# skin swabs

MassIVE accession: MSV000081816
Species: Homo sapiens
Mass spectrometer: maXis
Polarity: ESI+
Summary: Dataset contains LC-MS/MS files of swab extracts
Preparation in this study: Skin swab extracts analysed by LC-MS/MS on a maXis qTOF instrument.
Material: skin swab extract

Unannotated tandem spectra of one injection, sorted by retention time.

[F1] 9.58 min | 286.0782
abundant | 228.1197
less abundant | 80.9469 215.8903 216.8944 228.9036 229.1237 261.8959 263.8913 284.1937 284.2953

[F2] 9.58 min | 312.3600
abundant | 228.1203 312.3595
less abundant | 135.1013 156.9911 212.2405 248.1086 272.0415 294.9911
low abundance | 255.1617

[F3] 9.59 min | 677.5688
abundant | 677.5654
less abundant | 107.9655 293.0892 309.2892 470.9084 559.4429 560.4073 560.5372 606.5672 637.4572

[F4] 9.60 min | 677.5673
abundant | 677.5681
less abundant | 168.0401 202.0370 204.0878 228.1174 229.1247 309.2745 369.2961 561.4064 647.8116

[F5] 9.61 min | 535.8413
abundant | 172.8587 227.8088 274.8006 282.2762 318.7921 381.8080 408.7858 465.7948 471.7883 489.8139

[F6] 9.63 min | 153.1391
abundant | 153.1411
less abundant | 90.5101 133.9330

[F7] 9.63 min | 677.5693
abundant | 228.1221 677.5682
less abundant | 241.2496 327.0394 417.2025 469.1907 473.3528 507.0205 515.9650 660.6473

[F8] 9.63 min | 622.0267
abundant | 124.0882 271.1974 310.3148 322.8517 329.9504 393.9615 456.3453 460.9309 582.9933 619.8135

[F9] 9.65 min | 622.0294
abundant | 228.1342 233.1842 274.9301 283.2682 284.1564 286.0945 342.0035 476.9846 619.4448 622.0281

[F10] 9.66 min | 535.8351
abundant | 172.8603 228.1157 273.8000 280.8717 318.7924 318.8283 363.7859 471.7986 489.8002 512.8182

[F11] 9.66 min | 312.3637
abundant | 312.3642
less abundant | 201.8496 226.2203 228.1260 241.1221 246.8652 268.3178 276.1903 296.2166 310.1890

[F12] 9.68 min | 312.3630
abundant | 228.1179 312.3598
less abundant | 82.9443 162.1030 174.0601 218.0457 255.1569 295.1532 306.9040 310.3033
